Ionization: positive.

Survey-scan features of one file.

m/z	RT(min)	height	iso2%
184.985	12.32	6.7e1	-
128.949	12.32	2.8e1	-
145.957	12.33	3.6e1	-
111.976	12.33	1.3e1	-
130.967	12.34	2.8e1	-
110.521	12.34	1.3e1	-
182.968	12.35	5.8e1	-
243.890	12.35	2.7e1	-
349.287	12.35	1.2e1	-
143.959	12.36	5.6e1	-
223.986	12.36	3.1e1	-
361.232	12.36	2.1e1	-
241.882	12.37	4.1e1	-
556.438	12.37	1.2e1	-
335.266	12.38	1.5e1	-
137.961	12.40	1.6e1	-
108.963	12.40	1.5e1	-
522.354	12.41	6.7e1	-
113.015	12.41	2.8e1	-
145.959	12.41	3.1e1	-
169.978	12.41	1.3e1	-
561.385	12.43	1.4e1	-
124.959	12.43	1.4e1	-
112.518	12.44	3.1e1	-
172.984	12.44	1.4e1	-
184.988	12.45	6.6e1	-
154.971	12.46	3.9e1	-
149.021	12.46	1.5e1	-
195.991	12.46	1.4e1	-
149.953	12.47	1.3e1	-
182.970	12.48	6.9e1	-
523.350	12.48	1.7e1	-
126.971	12.48	1.5e1	-
143.963	12.49	5.5e1	-
154.965	12.49	3.7e1	-
100.011	12.49	1.8e1	-
169.984	12.51	1.4e1	-
115.968	12.54	3.2e1	-
141.000	12.54	2.8e1	-
142.995	12.54	2.3e1	-
128.952	12.55	3.5e1	-
301.135	12.55	2.5e1	-
113.018	12.55	2.4e1	-
223.992	12.56	3.9e1	-
137.967	12.56	2.1e1	-
149.019	12.56	1.7e1	-
143.961	12.57	5.2e1	-
140.996	12.58	4.0e1	-
124.954	12.58	1.6e1	-
101.007	12.58	1.5e1	-
301.143	12.59	2.7e1	-
241.883	12.60	4.1e1	-
140.950	12.60	2.8e1	-
165.982	12.62	3.2e1	-
473.353	12.63	3.7e1	-
512.415	12.63	2.3e1	-
124.962	12.63	1.3e1	-
451.365	12.65	1.3e1	-
182.971	12.66	6.6e1	-
125.969	12.66	2.5e1	-
142.987	12.67	2.2e1	-
517.364	12.67	2.0e1	-
223.989	12.68	5.3e1	-
100.014	12.68	2.2e1	-
101.074	12.68	2.2e1	-
128.952	12.69	2.5e1	-
149.027	12.69	1.7e1	-
112.515	12.70	2.6e1	-
145.958	12.70	2.6e1	-
108.957	12.70	1.4e1	-
473.340	12.71	3.9e1	-
144.981	12.71	1.8e1	-
143.962	12.73	6.7e1	-
301.143	12.73	1.7e1	-
149.986	12.73	1.5e1	-
111.981	12.73	1.5e1	-
473.346	12.75	3.8e1	-
243.887	12.75	3.5e1	-
130.965	12.75	1.9e1	-
169.971	12.75	1.3e1	-
429.321	12.76	5.6e1	-
115.966	12.76	3.8e1	-
128.955	12.77	3.2e1	-
100.009	12.77	2.0e1	-
125.966	12.77	1.8e1	-
126.967	12.79	1.4e1	-
101.009	12.79	1.3e1	-
141.986	12.80	3.8e1	-
385.298	12.80	3.6e1	-
144.980	12.80	1.5e1	-
241.885	12.82	3.9e1	-
137.962	12.82	2.4e1	-
184.988	12.83	6.1e1	-
153.961	12.83	1.9e1	-
108.964	12.83	1.7e1	-
165.983	12.84	3.4e1	-
113.018	12.84	2.7e1	-
108.962	12.84	1.9e1	-
145.956	12.85	3.1e1	-
140.993	12.86	4.1e1	-
429.314	12.87	4.6e1	-
223.987	12.88	4.7e1	-
138.974	12.89	2.4e1	-
166.960	12.89	2.0e1	-
186.973	12.90	5.6e1	-
137.964	12.90	2.3e1	-
385.290	12.90	4.3e1	-
531.273	12.90	1.8e1	-
113.965	12.92	5.1e1	-
156.987	12.92	1.7e1	-
195.992	12.92	1.7e1	-
140.993	12.94	4.3e1	-
183.965	12.96	1.3e1	-
195.990	12.97	1.6e1	-
169.982	12.97	1.4e1	-
140.954	12.98	2.8e1	-
223.991	12.99	4.3e1	-
154.972	13.00	5.3e1	-
243.885	13.00	3.3e1	-
113.015	13.01	3.1e1	-
117.962	13.01	2.6e1	-
126.970	13.01	1.4e1	-
158.964	13.02	6.0e1	-
112.518	13.03	3.6e1	-
243.890	13.04	3.3e1	-
163.986	13.06	1.3e1	-
142.967	13.06	1.7e1	-
142.992	13.07	2.5e1	-
195.987	13.07	2.0e1	-
337.273	13.09	4.3e1	-
117.963	13.09	1.5e1	-
140.956	13.10	2.5e1	-
100.012	13.10	2.2e1	-
113.966	13.11	5.6e1	-
144.980	13.12	1.3e1	-
112.520	13.12	3.1e1	-
101.505	13.12	1.3e1	-
125.968	13.13	1.8e1	-
149.991	13.13	1.6e1	-
341.264	13.14	3.4e1	-
195.994	13.14	1.3e1	-
114.015	13.15	1.5e1	-
140.951	13.16	3.8e1	-
112.516	13.16	3.3e1	-
145.956	13.17	3.0e1	-
101.510	13.17	1.3e1	-
526.426	13.17	1.3e1	-
338.274	13.17	1.7e1	-
108.962	13.19	1.4e1	-
243.887	13.20	3.2e1	-
531.262	13.20	2.5e1	-
101.012	13.20	1.8e1	-
115.966	13.22	3.8e1	-
156.986	13.22	1.9e1	-
224.990	13.22	1.3e1	-
258.896	13.22	1.3e1	-
186.973	13.23	5.0e1	-
117.959	13.23	1.6e1	-
241.885	13.24	4.2e1	-
145.951	13.24	2.5e1	-
154.969	13.25	5.4e1	-
144.986	13.25	1.7e1	-
124.958	13.25	1.5e1	-
137.966	13.26	2.3e1	-
128.952	13.26	2.1e1	-
126.971	13.28	1.2e1	-
195.993	13.28	2.3e1	-
241.884	13.29	4.4e1	-
154.966	13.29	4.2e1	-
156.989	13.29	1.9e1	-
101.504	13.30	1.5e1	-
113.965	13.31	4.3e1	-
178.985	13.31	1.6e1	-
223.987	13.32	4.6e1	-
151.979	13.32	1.2e1	-
140.995	13.33	5.3e1	-
341.261	13.33	1.9e1	-
494.811	13.34	1.3e1	-
101.507	13.35	1.6e1	-
165.990	13.39	3.6e1	-
117.963	13.39	1.7e1	-
243.888	13.39	3.7e1	-
101.069	13.39	2.4e1	-
137.963	13.39	1.8e1	-
101.073	13.40	2.3e1	-
101.011	13.40	1.7e1	-
241.887	13.41	4.4e1	-
141.987	13.41	3.6e1	-
195.991	13.41	2.1e1	-
141.958	13.44	6.8e1	-
101.504	13.44	1.4e1	-
245.882	13.45	2.3e1	-
165.990	13.46	3.4e1	-
142.994	13.46	1.8e1	-
274.864	13.46	1.4e1	-
145.954	13.47	3.2e1	-
128.948	13.48	1.8e1	-
153.958	13.49	1.5e1	-
223.990	13.50	6.2e1	-
186.971	13.50	5.1e1	-
